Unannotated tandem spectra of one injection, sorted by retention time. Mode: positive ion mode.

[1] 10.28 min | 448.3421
112.1122 100%; 448.3427 93%; 430.3322 49%; 412.3216 13%; 266.2111 4%; 107.0856 4%; 164.1435 4%; 248.2016 2%; 394.3120 2%; 142.1227 2%; 191.1436 2%; 81.0701 2%; 284.2219 2%; 121.1018 1%

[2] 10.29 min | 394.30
394.3010 100%; 358.3240 67%; 353.1346 54%; 322.3466 20%; 338.1105 14%; 352.1299 5%; 184.2058 3%; 81.0701 3%; 304.2600 3%; 83.0858 1%; 95.0857 1%; 97.1017 1%; 186.2221 1%; 337.1073 1%

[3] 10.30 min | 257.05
200.9927 100%; 199.9893 50%; 176.1390 5%; 120.0764 5%; 119.0738 2%

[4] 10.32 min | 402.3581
283.2631 100%; 402.3588 24%; 95.0854 1%; 81.0702 1%; 91.0544 1%; 85.1013 1%

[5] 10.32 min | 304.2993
304.2995 100%; 91.0543 42%; 212.2375 25%; 136.1122 1%; 81.0701 1%

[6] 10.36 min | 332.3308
332.3311 100%; 91.0543 40%; 240.2687 25%; 119.0856 4%; 136.1121 1%; 212.2372 1%

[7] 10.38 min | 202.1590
202.1586 100%; 146.0963 28%; 160.1116 13%; 132.0808 6%; 158.0965 5%; 144.0811 5%; 118.0648 2%; 106.0650 2%; 159.1041 2%; 131.0724 1%; 174.1266 1%; 120.0807 1%; 145.0892 1%; 145.1014 1%

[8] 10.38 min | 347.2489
174.1279 100%; 332.2200 46%; 347.2507 15%; 159.1167 3%; 132.0808 3%; 331.2156 3%

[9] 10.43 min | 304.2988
304.2995 100%; 91.0544 41%; 212.2374 26%; 263.1976 1%; 136.1121 1%

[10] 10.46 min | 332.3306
332.3309 100%; 91.0543 39%; 240.2686 25%; 119.0855 5%; 136.1122 1%; 212.2371 1%

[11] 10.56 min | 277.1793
277.1796 100%; 203.1432 70%; 161.0962 44%; 221.1175 32%; 217.1589 14%; 179.1067 8%; 147.0805 7%; 245.1532 6%; 235.1694 5%; 133.1010 4%; 143.0857 4%; 97.0647 4%; 135.0803 4%; 185.1323 4%

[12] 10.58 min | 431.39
312.2973 100%; 431.3923 35%; 90.9768 32%; 311.2938 28%; 158.9643 27%; 226.9518 26%; 95.0855 2%; 83.0857 2%; 226.9292 1%

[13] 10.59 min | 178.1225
178.1226 100%; 119.0492 43%; 91.0543 14%; 88.0218 1%

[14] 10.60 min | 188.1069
160.1120 100%; 118.0650 12%; 145.0885 11%; 188.1068 9%; 144.0807 2%; 131.0728 2%; 132.0807 2%; 130.0649 1%; 173.0833 1%

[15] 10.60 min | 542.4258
89.0598 100%; 133.0860 61%; 177.1121 23%; 85.1013 20%; 525.4009 12%; 371.2275 10%; 243.2318 6%; 117.0911 5%; 287.2568 4%; 87.0441 4%; 155.1794 4%; 221.1376 4%; 447.3457 4%; 99.1168 4%

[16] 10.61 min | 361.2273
188.1069 100%; 160.1121 74%; 361.2276 50%; 346.2003 6%; 331.1799 3%; 118.0651 2%; 146.0964 2%; 145.0886 2%; 91.0543 2%; 269.3029 1%

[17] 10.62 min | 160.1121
160.1122 100%; 145.0887 23%; 118.0652 14%; 144.0810 4%; 131.0727 3%; 132.0810 3%; 130.0653 2%; 91.0541 1%

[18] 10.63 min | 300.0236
173.1200 100%; 300.0238 64%; 158.0966 62%; 131.0730 3%; 144.0810 2%; 143.0727 2%; 269.9770 1%

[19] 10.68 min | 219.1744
219.1733 100%; 82.9451 27%; 203.1432 16%; 90.9768 8%; 159.1165 1%; 161.1320 1%; 107.0855 1%; 135.1160 1%; 89.0597 1%; 175.1475 1%; 133.1011 1%; 163.1304 1%; 174.0892 1%; 91.0540 1%

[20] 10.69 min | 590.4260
89.0598 100%; 133.0860 78%; 291.2316 44%; 247.2063 30%; 121.0645 28%; 85.1014 25%; 573.3999 20%; 87.0442 17%; 177.1119 17%; 165.0913 17%; 209.1169 11%; 149.0958 7%; 147.0802 7%; 461.3319 7%

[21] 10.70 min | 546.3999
89.0598 100%; 133.0860 72%; 121.0648 39%; 291.2312 33%; 85.1013 26%; 165.0913 24%; 529.3758 23%; 247.2052 21%; 177.1125 21%; 403.2324 19%; 147.0801 13%; 209.1174 12%; 149.0961 10%; 87.0442 9%

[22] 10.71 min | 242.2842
242.2845 100%; 206.0732 11%; 85.1015 8%; 166.0417 2%; 171.1045 1%; 184.8896 1%; 158.0372 1%; 207.0800 1%; 198.1541 1%

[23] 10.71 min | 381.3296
381.3300 100%; 310.1072 51%; 145.0429 17%; 129.0479 14%; 363.3207 6%; 365.2990 4%; 347.2900 3%; 331.2623 3%; 131.0272 2%; 113.0166 2%; 184.8893 1%; 345.2738 1%; 147.0224 1%; 95.0853 1%

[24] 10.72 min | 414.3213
271.1539 100%; 121.0649 62%; 89.0599 47%; 165.0912 42%; 133.0861 24%; 85.1014 20%; 209.1173 12%; 397.2947 9%; 177.1125 6%; 147.0808 6%; 291.2319 6%; 93.0702 6%; 346.2422 6%; 247.2062 5%

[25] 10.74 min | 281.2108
249.1850 100%; 189.1638 75%; 81.0701 62%; 95.0856 57%; 93.0700 55%; 281.2108 53%; 107.0857 52%; 119.0856 50%; 133.1013 48%; 105.0700 46%; 231.1745 43%; 147.1169 38%; 121.1013 36%; 147.0805 36%

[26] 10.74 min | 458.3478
315.1801 100%; 89.0599 98%; 121.0650 92%; 133.0862 71%; 165.0914 53%; 85.1015 30%; 209.1175 26%; 441.3215 26%; 291.2317 19%; 247.2049 15%; 177.1121 14%; 147.0809 12%; 93.0700 11%; 149.0963 10%

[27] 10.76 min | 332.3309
332.3312 100%; 91.0543 40%; 240.2687 24%; 119.0856 5%; 149.0600 2%; 212.2376 1%; 136.1124 1%

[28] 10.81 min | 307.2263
307.2272 100%; 109.0649 41%; 251.1642 28%; 289.2160 17%; 81.0701 12%; 104.0622 10%; 121.1014 9%; 95.0858 8%; 165.1278 6%; 105.0701 6%; 119.0857 6%; 173.1331 6%; 93.0701 6%; 133.1013 5%

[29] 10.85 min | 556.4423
89.0599 100%; 133.0861 61%; 177.1123 21%; 85.1014 16%; 87.0442 11%; 539.4158 10%; 117.0912 8%; 257.2473 7%; 371.2277 6%; 301.2731 5%; 221.1381 3%; 97.1010 3%; 111.1172 3%; 447.3472 2%

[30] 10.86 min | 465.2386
433.2122 100%; 369.1601 96%; 373.1913 65%; 401.1871 63%; 341.1651 16%; 354.1351 16%; 465.2383 13%; 326.1412 13%; 327.1486 12%; 358.1681 10%; 343.1434 9%; 313.1701 5%; 135.0031 4%; 313.1079 4%

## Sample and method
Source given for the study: environmental samples
Acquired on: Q Exactive
Run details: extract: PPL solid phase extraction; material: coral reef seawater dissolved organic matter; setting: coral reef
Data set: Coral Reef DOM - HRAMP
Tags: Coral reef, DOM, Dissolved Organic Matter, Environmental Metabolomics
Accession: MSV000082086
